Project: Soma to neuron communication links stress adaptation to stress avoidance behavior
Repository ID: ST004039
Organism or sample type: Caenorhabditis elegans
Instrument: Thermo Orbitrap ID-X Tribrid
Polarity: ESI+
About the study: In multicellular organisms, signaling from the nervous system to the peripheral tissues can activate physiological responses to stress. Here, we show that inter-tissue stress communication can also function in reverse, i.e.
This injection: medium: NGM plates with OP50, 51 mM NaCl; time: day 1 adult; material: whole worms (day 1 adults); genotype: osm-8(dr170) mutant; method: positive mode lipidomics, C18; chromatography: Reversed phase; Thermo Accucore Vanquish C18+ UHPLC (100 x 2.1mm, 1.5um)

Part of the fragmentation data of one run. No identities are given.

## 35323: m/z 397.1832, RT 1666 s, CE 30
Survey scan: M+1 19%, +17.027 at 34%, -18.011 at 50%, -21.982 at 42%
INTENSE [above 50% of base peak] | 97.8841	112.9130	127.1337	226.0529

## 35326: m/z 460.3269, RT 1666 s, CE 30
INTENSE [above 50% of base peak] | 59.0606	59.9256	88.1120	119.0855	244.0217

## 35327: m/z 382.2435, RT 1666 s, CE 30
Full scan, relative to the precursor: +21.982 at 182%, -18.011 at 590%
INTENSE [above 50% of base peak] | 50.9015	55.0040	64.9170	74.0965	74.9506	84.9068	87.8867	90.8592	97.0646	106.9213	120.8519	123.0833	146.1578	148.8667	153.8795	157.8212	157.9164	158.1915	188.1915	199.8519	201.0983	202.8260	207.9628	234.1102	301.2249	306.2221	308.7308	325.0133	360.7509	368.8891

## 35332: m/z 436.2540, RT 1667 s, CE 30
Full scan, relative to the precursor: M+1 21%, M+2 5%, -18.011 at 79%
INTENSE [above 50% of base peak] | 74.0967	99.0442	113.0595	123.0812	264.0877

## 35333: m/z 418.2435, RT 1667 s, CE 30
INTENSE [above 50% of base peak] | 74.0966	88.1120
MODERATE [10-50%] | 97.0646	99.0435	113.0599	123.0800

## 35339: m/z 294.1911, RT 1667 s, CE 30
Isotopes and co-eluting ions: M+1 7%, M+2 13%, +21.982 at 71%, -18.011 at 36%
INTENSE [above 50% of base peak] | 52.3731	72.5704	93.7190	265.5402

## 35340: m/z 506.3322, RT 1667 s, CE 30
INTENSE [above 50% of base peak] | 88.1119	97.0650
MODERATE [10-50%] | 65.0464	93.9557	386.2626

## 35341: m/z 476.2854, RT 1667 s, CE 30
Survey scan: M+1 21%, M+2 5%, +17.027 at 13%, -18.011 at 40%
INTENSE [above 50% of base peak] | 59.0603	88.1123	99.0440	284.0165
MODERATE [10-50%] | 59.0493	74.0967

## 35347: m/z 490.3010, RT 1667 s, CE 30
INTENSE [above 50% of base peak] | 88.1122
MODERATE [10-50%] | 75.9880	97.0643	99.0443	123.0797	352.7792

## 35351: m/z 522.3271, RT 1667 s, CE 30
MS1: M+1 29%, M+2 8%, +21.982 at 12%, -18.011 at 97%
INTENSE [above 50% of base peak] | 64.9261	88.1118	99.0442	111.0808	210.0195	253.2467	318.3466

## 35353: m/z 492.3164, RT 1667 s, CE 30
INTENSE [above 50% of base peak] | 59.0604	74.0965	88.1121	97.0645	99.0438	420.4693	437.0525	486.0456

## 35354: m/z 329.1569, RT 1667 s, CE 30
INTENSE [above 50% of base peak] | 105.8365	133.8988	181.0843	182.7299	329.1554

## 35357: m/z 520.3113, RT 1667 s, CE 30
INTENSE [above 50% of base peak] | 63.7589	71.4638	88.1117

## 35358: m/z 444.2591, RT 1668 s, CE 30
INTENSE [above 50% of base peak] | 88.1122	102.1283	138.9670	146.1333	171.1674	181.1577	407.4242

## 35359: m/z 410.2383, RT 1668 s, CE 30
INTENSE [above 50% of base peak] | 94.9318	112.3736	139.0773	264.1182

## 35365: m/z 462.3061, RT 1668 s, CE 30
INTENSE [above 50% of base peak] | 88.1120	97.0650	99.0435
MODERATE [10-50%] | 59.0603	101.0597	238.0355	447.9923

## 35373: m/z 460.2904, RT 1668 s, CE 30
INTENSE [above 50% of base peak] | 59.0603	74.0958	88.1122	99.0442	119.0860	123.8582	233.9605	297.1453	369.4200
MODERATE [10-50%] | 235.9456

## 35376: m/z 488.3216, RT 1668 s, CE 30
INTENSE [above 50% of base peak] | 88.1117	102.1275	123.0806	222.0331
MODERATE [10-50%] | 63.9366	181.1215	483.0394

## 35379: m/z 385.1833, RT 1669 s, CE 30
INTENSE [above 50% of base peak] | 88.1118	97.0647	109.0646	123.0414

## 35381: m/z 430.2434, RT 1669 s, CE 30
INTENSE [above 50% of base peak] | 88.1121
MODERATE [10-50%] | 83.8714	185.1151	205.8335

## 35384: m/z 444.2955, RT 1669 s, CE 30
INTENSE [above 50% of base peak] | 102.1275	109.1009	142.1414	338.9752

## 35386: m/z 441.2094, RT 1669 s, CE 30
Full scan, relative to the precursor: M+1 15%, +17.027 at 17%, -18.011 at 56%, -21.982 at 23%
INTENSE [above 50% of base peak] | 51.4997	56.8151	63.0227	69.6521	97.0893	100.7827

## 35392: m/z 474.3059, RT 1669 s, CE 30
INTENSE [above 50% of base peak] | 88.1120
MODERATE [10-50%] | 108.9461	276.3036	354.3675

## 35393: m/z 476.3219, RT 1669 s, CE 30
INTENSE [above 50% of base peak] | 59.0604	206.2208	242.9935	284.6996	365.2791

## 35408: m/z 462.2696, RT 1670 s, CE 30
INTENSE [above 50% of base peak] | 59.0607	88.1119	97.0648	99.0442	102.1276	123.0809

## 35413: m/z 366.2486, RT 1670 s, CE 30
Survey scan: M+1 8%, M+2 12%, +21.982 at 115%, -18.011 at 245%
INTENSE [above 50% of base peak] | 52.9340	97.9242	104.9926	136.8355	149.1135	149.9129

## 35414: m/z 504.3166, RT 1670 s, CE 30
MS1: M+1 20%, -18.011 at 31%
INTENSE [above 50% of base peak] | 88.1121
MODERATE [10-50%] | 54.0035	74.0967	74.9876	97.0648	239.0871	434.3257	472.1498

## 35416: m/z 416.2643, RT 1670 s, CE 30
INTENSE [above 50% of base peak] | 88.1120
MODERATE [10-50%] | 74.0967	99.0453	102.1277	123.0666	287.3586

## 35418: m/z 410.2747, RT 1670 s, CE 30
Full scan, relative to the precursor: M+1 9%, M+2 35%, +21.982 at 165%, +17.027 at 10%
INTENSE [above 50% of base peak] | 60.6596	78.4533	84.2202	99.1741	163.0740	204.8801	287.8744

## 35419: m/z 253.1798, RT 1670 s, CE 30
INTENSE [above 50% of base peak] | 123.0807	186.8557	253.1819

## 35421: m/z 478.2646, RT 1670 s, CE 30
INTENSE [above 50% of base peak] | 59.0603	88.1121	99.0444	113.0600	220.7455

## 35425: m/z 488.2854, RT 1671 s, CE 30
INTENSE [above 50% of base peak] | 59.0605	88.1117	102.1279	146.0536
MODERATE [10-50%] | 97.0622

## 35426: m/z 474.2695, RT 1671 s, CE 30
INTENSE [above 50% of base peak] | 59.0603	88.1120
MODERATE [10-50%] | 164.0788	290.7736	443.0962

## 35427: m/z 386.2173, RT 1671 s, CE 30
INTENSE [above 50% of base peak] | 88.1121
MODERATE [10-50%] | 123.1330	161.1934	296.8361	306.7692

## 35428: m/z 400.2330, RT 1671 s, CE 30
INTENSE [above 50% of base peak] | 88.1117	89.0084	342.0147
MODERATE [10-50%] | 78.8865

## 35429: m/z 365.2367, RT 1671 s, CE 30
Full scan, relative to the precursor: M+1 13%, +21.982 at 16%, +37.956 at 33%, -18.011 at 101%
INTENSE [above 50% of base peak] | 52.9239	55.0716	59.0604	125.8834	169.0863	175.0049	348.7887	362.1582

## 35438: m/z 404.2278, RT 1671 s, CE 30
INTENSE [above 50% of base peak] | 88.1122	99.0442
MODERATE [10-50%] | 53.5087	88.5580	102.1275	329.4298

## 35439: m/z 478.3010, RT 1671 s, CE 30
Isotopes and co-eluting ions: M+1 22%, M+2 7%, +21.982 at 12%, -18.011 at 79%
INTENSE [above 50% of base peak] | 65.9375	99.0438	103.9908	123.0805	219.1454
MODERATE [10-50%] | 111.0810	113.0591

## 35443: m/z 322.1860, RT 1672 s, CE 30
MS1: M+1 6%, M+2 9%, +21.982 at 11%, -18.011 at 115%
INTENSE [above 50% of base peak] | 54.4046	58.3600	97.1346	111.0800	153.6366	174.3486	313.0801

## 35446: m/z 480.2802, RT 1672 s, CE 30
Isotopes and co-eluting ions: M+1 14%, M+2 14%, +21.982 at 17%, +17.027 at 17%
INTENSE [above 50% of base peak] | 54.9492	56.3659	84.6932	112.5343	151.5690	165.5205	250.4095	270.4644	270.7875	396.1848
